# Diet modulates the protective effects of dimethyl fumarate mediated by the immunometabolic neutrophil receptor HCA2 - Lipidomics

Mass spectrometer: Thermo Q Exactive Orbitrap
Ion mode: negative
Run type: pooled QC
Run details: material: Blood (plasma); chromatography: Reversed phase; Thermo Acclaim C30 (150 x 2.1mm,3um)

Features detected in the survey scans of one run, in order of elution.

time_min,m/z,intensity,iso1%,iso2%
13.59,1381.864,4.2e4,84,-
13.59,974.578,3.2e4,-,-
13.59,622.827,2.9e4,-,-
13.62,806.657,2.3e5,54,15
13.62,529.466,1.1e5,44,9
13.62,665.369,1.0e5,48,35
13.62,920.651,7.6e4,52,17
13.62,675.398,6.5e4,-,-
13.62,655.340,3.9e4,-,-
13.65,786.571,1.8e5,47,-
13.65,525.434,4.0e4,50,-
13.67,854.558,3.4e4,52,-
13.76,609.561,3.4e5,37,10
13.76,626.552,2.0e5,41,8
13.76,563.555,1.8e5,41,10
13.76,599.533,9.9e4,41,36
13.76,930.591,9.8e4,58,19
13.76,998.578,5.2e4,62,-
13.76,1066.566,4.8e4,50,-
13.76,1334.542,4.1e4,69,31
13.76,1034.742,3.8e4,53,-
13.76,1134.554,3.1e4,64,-
13.79,1266.554,5.8e4,-,-
13.79,1402.530,2.8e4,-,-
13.84,870.626,4.3e4,49,-
13.87,875.691,1.3e5,51,18
13.87,1040.550,6.3e4,52,22
13.87,1176.524,3.2e4,48,-
13.87,943.678,2.9e4,56,-
13.90,826.647,1.5e5,54,15
13.90,904.574,1.4e5,53,-
13.90,979.641,1.3e5,63,20
13.90,890.634,8.9e4,59,25
13.90,972.562,8.5e4,51,-
13.90,780.640,8.1e4,51,18
13.90,1115.616,7.2e4,63,23
13.90,1183.604,4.9e4,60,-
13.90,1108.537,4.2e4,69,22
13.90,1646.980,3.5e4,103,51
13.92,1604.870,2.3e5,83,40
13.92,911.653,2.3e5,51,17
13.92,783.643,1.5e5,44,13
13.92,1672.859,1.1e5,90,50
13.92,1047.629,9.4e4,56,20
13.92,1251.591,4.5e4,44,-
13.92,762.570,4.0e4,37,-
13.92,754.580,3.4e4,65,-
13.92,1319.578,3.0e4,46,-
13.92,926.921,2.8e4,83,-
13.92,1550.897,2.8e4,70,-
13.95,1008.727,4.6e4,56,-
13.95,1740.849,4.0e4,99,42
13.98,842.678,3.7e5,-,-
13.98,888.684,2.2e5,57,15
13.98,956.672,6.7e4,58,18
13.98,610.582,6.3e4,46,-
13.98,656.588,4.7e4,50,-
13.98,905.674,4.0e4,63,-
13.98,892.926,3.0e4,73,-
14.01,878.655,6.1e4,53,45
14.03,858.683,3.6e4,29,-
14.03,1452.903,3.4e4,87,33
14.05,695.552,3.2e4,41,-
14.05,547.960,3.0e4,-,-
14.08,788.587,2.0e5,49,14
14.08,802.489,4.8e4,-,-
14.08,856.574,3.4e4,60,-
14.08,827.634,3.1e4,-,-
14.11,778.582,1.9e5,53,18
14.11,828.597,4.9e4,-,-
14.11,846.570,3.6e4,55,-
14.14,1500.923,7.5e4,83,44
14.14,849.676,6.4e4,49,-
14.14,820.614,4.6e4,50,-
14.14,873.679,3.8e4,53,-
14.14,918.666,3.3e4,60,-
14.16,864.618,8.5e4,58,-
14.16,752.565,4.5e4,48,-
14.16,766.581,3.2e4,44,-
14.16,1265.819,3.1e4,82,35
14.18,816.663,2.6e5,-,-
14.18,862.670,1.4e5,52,17
14.18,868.650,9.9e4,50,10
14.18,930.658,4.8e4,57,-
14.18,852.639,4.4e4,48,43
14.18,824.472,3.5e4,45,-
14.23,817.650,2.6e5,52,14
14.23,734.501,9.9e4,41,-
14.23,757.627,5.1e4,48,-
14.23,892.459,3.7e4,-,-
14.23,1021.616,3.6e4,55,-
14.23,537.904,3.1e4,-,-
14.23,1089.604,2.9e4,48,-
14.23,497.141,2.8e4,-,-
14.23,673.880,2.7e4,-,-
14.26,812.587,2.0e5,50,-
14.26,953.628,5.0e4,45,-
14.26,880.575,3.9e4,50,-
14.26,1050.592,3.8e4,60,-
14.26,665.507,3.3e4,-,-
14.26,1338.325,3.0e4,122,-
14.26,1157.591,2.7e4,50,-
14.26,1074.530,2.7e4,63,-
14.29,802.582,3.6e5,52,-
14.29,829.606,2.0e5,-,-
14.29,870.569,7.1e4,53,31
14.29,1322.337,4.6e4,102,92
14.29,938.559,4.4e4,55,29
14.29,786.607,3.5e4,64,-
14.29,1006.544,3.5e4,48,35
14.29,1321.336,3.5e4,-,-
14.29,869.684,3.0e4,65,-
14.29,952.633,3.0e4,-,-
14.29,1366.224,2.9e4,114,101
14.32,884.644,1.9e5,70,28
14.32,914.617,7.5e4,51,15
14.32,982.605,5.0e4,55,-
14.35,906.590,1.5e5,56,19
14.35,974.578,9.3e4,58,18
14.35,1042.566,7.3e4,60,22
14.35,908.647,5.3e4,55,-
14.35,1110.553,4.8e4,62,-
14.35,1178.541,3.2e4,72,-
14.35,1118.581,3.1e4,-,-
14.35,1246.527,2.7e4,66,-
14.38,840.661,1.5e5,53,-
14.38,910.660,1.0e5,-,-
14.38,794.656,7.3e4,51,19
14.38,960.636,2.8e4,-,-
14.40,872.688,2.8e5,56,17
14.44,826.682,2.0e5,53,15
14.44,940.676,5.9e4,65,-
14.44,889.679,3.8e4,-,-
14.46,1225.820,4.9e4,63,43
14.46,554.838,4.2e4,-,-
14.46,1179.816,3.6e4,57,-
14.46,476.778,3.0e4,-,-
14.49,780.595,3.3e5,51,12
14.49,692.384,3.0e5,46,21
14.49,663.372,2.2e5,40,-
14.49,673.399,1.9e5,39,-
14.49,724.416,1.8e5,51,35
14.49,892.649,1.6e5,57,-
14.49,394.892,1.5e5,-,-
14.49,1159.862,1.4e5,85,-
14.49,1149.833,1.4e5,84,59
14.49,682.356,1.4e5,32,39
14.49,598.856,1.2e5,-,-
14.49,659.333,1.2e5,42,-
14.49,621.377,1.1e5,48,-
14.49,631.405,1.1e5,39,-
14.49,734.410,1.0e5,-,-
14.49,821.327,1.0e5,49,-
14.49,472.835,9.6e4,-,-
14.49,653.343,8.9e4,-,-
14.49,700.336,8.9e4,-,-
14.49,408.908,8.2e4,-,-
14.49,311.203,7.9e4,26,-
14.49,612.871,7.6e4,-,-
14.49,486.851,7.2e4,-,-
14.49,540.823,7.1e4,-,-
14.49,734.832,6.9e4,-,-
14.49,680.859,6.9e4,-,-
14.49,848.585,6.2e4,44,-
14.49,530.867,6.2e4,-,-
14.49,336.860,5.8e4,-,-
14.49,744.787,5.6e4,-,-
14.49,608.811,5.4e4,-,-
14.49,543.443,5.4e4,-,-
14.49,676.799,5.1e4,-,-
14.49,802.820,5.1e4,-,-
14.49,718.417,5.0e4,-,-
14.49,326.904,5.0e4,-,-
14.49,922.569,4.7e4,-,-
14.49,622.826,4.6e4,-,-
14.49,841.616,4.4e4,-,-
14.49,870.807,4.2e4,-,-
14.49,816.836,4.1e4,-,-
14.49,462.880,4.0e4,-,-
14.49,702.333,4.0e4,-,-
14.49,708.832,3.8e4,-,-
14.49,690.815,3.7e4,-,-
14.49,960.447,3.6e4,-,-
14.49,758.803,3.2e4,-,-
14.49,512.802,3.1e4,-,-
14.49,826.791,3.1e4,-,-
14.49,618.766,3.1e4,-,-
14.49,812.775,2.9e4,-,-
14.49,565.129,2.8e4,-,-
14.49,650.872,2.7e4,-,-
14.53,520.912,3.1e5,8,-
14.53,656.888,2.6e5,12,-
14.53,724.876,2.0e5,15,-
14.53,602.916,1.8e5,10,-
14.53,866.632,1.6e5,55,-
14.53,293.177,1.5e5,25,-
14.53,792.864,1.4e5,-,-
14.53,670.904,1.2e5,-,-
14.53,452.924,1.2e5,-,-
14.53,534.928,1.1e5,-,-
